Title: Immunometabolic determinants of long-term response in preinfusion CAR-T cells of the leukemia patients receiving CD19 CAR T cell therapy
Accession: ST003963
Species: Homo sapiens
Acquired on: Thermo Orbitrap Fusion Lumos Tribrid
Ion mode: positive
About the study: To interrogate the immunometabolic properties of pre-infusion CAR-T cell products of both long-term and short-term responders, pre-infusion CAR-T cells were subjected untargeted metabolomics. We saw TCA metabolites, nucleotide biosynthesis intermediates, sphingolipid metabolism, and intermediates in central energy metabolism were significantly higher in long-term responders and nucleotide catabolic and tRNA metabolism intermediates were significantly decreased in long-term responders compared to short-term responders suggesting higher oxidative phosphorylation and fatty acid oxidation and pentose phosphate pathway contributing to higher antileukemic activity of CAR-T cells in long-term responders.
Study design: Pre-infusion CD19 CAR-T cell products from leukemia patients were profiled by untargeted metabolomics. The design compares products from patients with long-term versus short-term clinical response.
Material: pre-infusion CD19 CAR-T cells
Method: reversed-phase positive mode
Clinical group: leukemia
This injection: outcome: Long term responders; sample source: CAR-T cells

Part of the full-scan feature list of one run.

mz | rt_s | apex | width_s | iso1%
137.0708 | 12 | 2.4e5 | 15 | -
117.0546 | 12 | 2.3e5 | 49 | -
139.1117 | 13 | 9.1e5 | 12 | -
125.0363 | 13 | 4.6e5 | 9 | -
136.0756 | 13 | 2.2e5 | 36 | -
112.0756 | 13 | 1.7e5 | 48 | -
131.0523 | 13 | 6.6e5 | 18 | -
157.0971 | 13 | 5.3e5 | 49 | -
185.0922 | 13 | 4.6e5 | 49 | -
165.1274 | 13 | 2.7e5 | 23 | -
102.0549 | 14 | 1.8e5 | 24 | -
136.0215 | 14 | 1.8e5 | 48 | -
129.0910 | 15 | 7.3e5 | 13 | -
123.1168 | 15 | 5.5e5 | 7 | -
183.1745 | 15 | 5.2e5 | 44 | -
129.0546 | 15 | 3.1e5 | 10 | -
118.0498 | 15 | 1.6e5 | 47 | -
115.0501 | 15 | 7.3e5 | 49 | -
127.0753 | 15 | 7.3e5 | 5 | -
139.0501 | 15 | 5.6e5 | 30 | -
163.1481 | 15 | 4.8e5 | 49 | -
181.1224 | 15 | 4.2e5 | 45 | -
144.0656 | 15 | 3.9e5 | 49 | -
167.0815 | 15 | 1.9e5 | 47 | -
171.0764 | 16 | 6.7e5 | 48 | -
111.0552 | 16 | 5.6e5 | 49 | -
462.1467 | 16 | 3.4e5 | 43 | -
241.2163 | 16 | 1.8e5 | 39 | -
113.1072 | 16 | 1.0e6 | 4 | -
145.1336 | 16 | 2.7e5 | 49 | -
160.0604 | 16 | 2.2e5 | 48 | -
155.0815 | 17 | 6.3e5 | 49 | -
115.0865 | 17 | 6.3e5 | 50 | -
130.0079 | 17 | 5.1e5 | 22 | -
183.1017 | 17 | 3.6e5 | 45 | -
610.1838 | 17 | 2.8e5 | 44 | -
114.0549 | 18 | 8.6e5 | 5 | -
113.0345 | 18 | 8.2e5 | 3 | -
153.0659 | 18 | 3.1e5 | 49 | -
138.0660 | 18 | 2.8e5 | 7 | -
165.0658 | 18 | 2.4e5 | 48 | -
136.9531 | 19 | 2.6e5 | 46 | -
107.9504 | 19 | 2.4e5 | 46 | -
140.0705 | 19 | 2.3e5 | 24 | -
126.0549 | 20 | 6.2e5 | 27 | -
132.0655 | 20 | 5.7e5 | 48 | -
201.0871 | 20 | 1.9e5 | 47 | -
321.2277 | 20 | 1.8e5 | 49 | -
123.1168 | 20 | 4.7e5 | 5 | -
122.0964 | 20 | 1.9e5 | 46 | -
269.2486 | 21 | 9.9e5 | 50 | -
255.2319 | 21 | 1.8e5 | 46 | -
113.1073 | 22 | 9.3e5 | 8 | -
113.0345 | 22 | 8.9e5 | 4 | -
114.0549 | 22 | 8.6e5 | 14 | -
125.0363 | 22 | 4.7e5 | 11 | -
227.2007 | 22 | 2.3e5 | 42 | -
373.0807 | 23 | 1.3e6 | 50 | 33
109.1011 | 23 | 6.5e5 | 6 | -
129.0546 | 23 | 3.2e5 | 10 | -
178.2842 | 23 | 3.1e5 | 3 | -
123.1168 | 25 | 3.8e5 | 5 | -
143.0339 | 25 | 2.5e5 | 49 | -
113.0345 | 26 | 9.0e5 | 8 | -
130.0498 | 26 | 8.0e5 | 7 | -
163.9402 | 26 | 5.4e5 | 45 | -
125.0363 | 26 | 4.4e5 | 3 | -
159.0652 | 26 | 2.1e5 | 48 | -
137.0708 | 27 | 2.1e5 | 9 | -
138.0549 | 28 | 3.4e5 | 48 | -
169.0607 | 28 | 2.5e5 | 49 | -
173.0920 | 28 | 4.3e5 | 48 | -
536.1653 | 28 | 4.2e5 | 46 | -
110.0600 | 28 | 2.8e5 | 45 | -
139.0753 | 29 | 7.9e5 | 28 | -
145.0680 | 29 | 7.2e5 | 49 | 11
389.1118 | 29 | 5.6e5 | 44 | -
125.0363 | 29 | 5.4e5 | 2 | -
170.0811 | 29 | 5.1e5 | 48 | 18
187.1078 | 29 | 3.8e5 | 48 | -
242.2017 | 29 | 2.3e5 | 35 | -
140.0705 | 30 | 2.6e5 | 5 | -
171.1491 | 30 | 2.5e5 | 47 | -
269.9779 | 31 | 1.6e5 | 43 | -
446.1207 | 31 | 7.5e5 | 49 | -
120.0556 | 31 | 1.6e5 | 44 | -
125.0709 | 32 | 4.3e5 | 49 | -
113.0345 | 32 | 8.4e5 | 3 | -
129.0658 | 32 | 6.7e5 | 9 | -
109.1011 | 32 | 6.1e5 | 22 | -
127.0753 | 32 | 5.6e5 | 10 | -
131.0522 | 32 | 5.2e5 | 4 | -
123.1168 | 32 | 4.0e5 | 9 | -
371.1235 | 32 | 3.4e5 | 49 | -
115.0389 | 33 | 2.5e5 | 49 | -
135.9453 | 34 | 7.9e5 | 11 | -
125.0363 | 34 | 5.1e5 | 5 | -
286.9890 | 34 | 2.1e5 | 46 | -
174.0761 | 34 | 1.7e5 | 48 | -
139.0501 | 36 | 4.7e5 | 18 | -
160.1161 | 36 | 1.9e5 | 48 | -
164.9480 | 36 | 1.6e5 | 18 | -
137.1324 | 37 | 1.0e6 | 8 | -
113.0345 | 37 | 9.1e5 | 6 | -
145.0496 | 37 | 4.8e5 | 47 | -
127.0390 | 37 | 7.3e5 | 49 | 16
113.9636 | 38 | 1.3e6 | 7 | -
124.0393 | 38 | 7.4e5 | 20 | -
125.0363 | 38 | 5.4e5 | 5 | -
371.0736 | 38 | 4.2e5 | 48 | -
183.0765 | 38 | 2.1e5 | 47 | -
114.0549 | 38 | 7.6e5 | 5 | -
138.0661 | 38 | 1.8e5 | 8 | -
329.0053 | 39 | 5.6e5 | 49 | -
124.0586 | 39 | 1.6e5 | 46 | -
173.1284 | 40 | 6.5e5 | 49 | -
229.0016 | 40 | 4.2e5 | 43 | -
201.1234 | 40 | 2.7e5 | 48 | -
167.0895 | 40 | 2.1e5 | 46 | -
224.0634 | 40 | 1.4e6 | 45 | -
227.2191 | 40 | 8.1e5 | 33 | -
241.1984 | 41 | 1.5e6 | 49 | -
137.0708 | 41 | 2.1e5 | 7 | -
137.1324 | 41 | 1.0e6 | 12 | -
113.0345 | 41 | 8.3e5 | 5 | -
114.0549 | 41 | 7.0e5 | 12 | -
125.0363 | 41 | 5.0e5 | 3 | -
390.1120 | 41 | 1.6e5 | 30 | -
169.0971 | 42 | 1.8e5 | 47 | -
213.9226 | 42 | 1.6e5 | 29 | -
268.9784 | 43 | 7.9e5 | 50 | -
227.0223 | 43 | 6.9e5 | 50 | -
116.9661 | 43 | 5.3e5 | 46 | -
125.0364 | 44 | 5.5e5 | 8 | -
127.0754 | 44 | 4.8e5 | 11 | -
131.0523 | 44 | 4.7e5 | 9 | -
519.1388 | 45 | 7.9e5 | 50 | -
107.0006 | 45 | 6.8e5 | 2 | -
242.9475 | 45 | 1.6e5 | 5 | -
102.9702 | 46 | 1.4e6 | 4 | -
113.0344 | 46 | 7.6e5 | 3 | -
239.9667 | 46 | 4.2e5 | 6 | -
246.2329 | 46 | 2.4e5 | 32 | -
288.9556 | 46 | 2.3e5 | 5 | -
249.9258 | 46 | 2.2e5 | 5 | -
132.1212 | 46 | 2.2e5 | 45 | -
202.0887 | 46 | 1.8e5 | 7 | -
232.9286 | 46 | 1.8e5 | 5 | -
255.9389 | 46 | 1.7e5 | 5 | -
240.9310 | 46 | 1.6e5 | 5 | -
129.0225 | 47 | 1.3e6 | 6 | -
100.0243 | 47 | 1.1e6 | 5 | 12
126.0550 | 47 | 5.9e5 | 22 | -
147.0251 | 47 | 5.2e5 | 7 | -
130.0232 | 47 | 5.2e5 | 3 | -
114.9875 | 47 | 5.0e5 | 7 | -
224.9902 | 47 | 2.8e5 | 5 | -
119.0189 | 47 | 2.2e5 | 6 | -
161.0295 | 47 | 2.1e5 | 6 | -
118.0349 | 47 | 1.9e5 | 5 | -
155.0302 | 47 | 1.9e5 | 5 | -
157.0149 | 47 | 1.8e5 | 5 | -
473.4444 | 47 | 1.8e5 | 8 | -
134.9957 | 47 | 8.0e5 | 6 | -
132.0141 | 47 | 4.7e5 | 7 | -
234.9613 | 47 | 3.3e5 | 6 | -
174.0247 | 47 | 2.7e5 | 5 | -
158.0117 | 47 | 2.7e5 | 5 | -
268.1041 | 47 | 2.6e5 | 48 | -
129.0143 | 47 | 2.0e5 | 6 | -
171.9918 | 47 | 1.8e5 | 5 | -
195.1227 | 47 | 1.6e5 | 29 | -
143.9969 | 48 | 1.3e6 | 7 | -
152.0360 | 48 | 9.1e5 | 6 | -
142.0349 | 48 | 6.2e5 | 7 | -
202.9706 | 48 | 6.1e5 | 5 | -
120.9808 | 48 | 4.4e5 | 6 | -
184.9697 | 48 | 3.7e5 | 7 | -
147.0139 | 48 | 3.7e5 | 6 | -
114.0035 | 48 | 3.3e5 | 6 | -
225.9866 | 48 | 2.9e5 | 5 | -
167.0128 | 48 | 2.8e5 | 7 | -
170.0298 | 48 | 2.8e5 | 6 | -
207.9855 | 48 | 2.1e5 | 6 | -
125.0557 | 48 | 1.9e5 | 26 | -
216.9506 | 48 | 1.2e6 | 6 | 14
241.9997 | 48 | 1.2e6 | 6 | 27
223.9891 | 48 | 1.1e6 | 6 | -
130.0079 | 48 | 9.2e5 | 5 | -
201.9739 | 48 | 6.2e5 | 6 | -
120.0236 | 48 | 4.1e5 | 7 | -
286.9586 | 48 | 3.9e5 | 6 | -
123.0403 | 48 | 3.6e5 | 6 | -
115.0114 | 48 | 3.1e5 | 6 | -
124.0244 | 48 | 3.1e5 | 5 | -
106.9919 | 48 | 3.0e5 | 5 | -
261.0056 | 48 | 2.9e5 | 4 | -
123.0138 | 48 | 2.8e5 | 6 | -
208.9548 | 48 | 2.7e5 | 5 | -
149.9528 | 48 | 2.5e5 | 7 | -
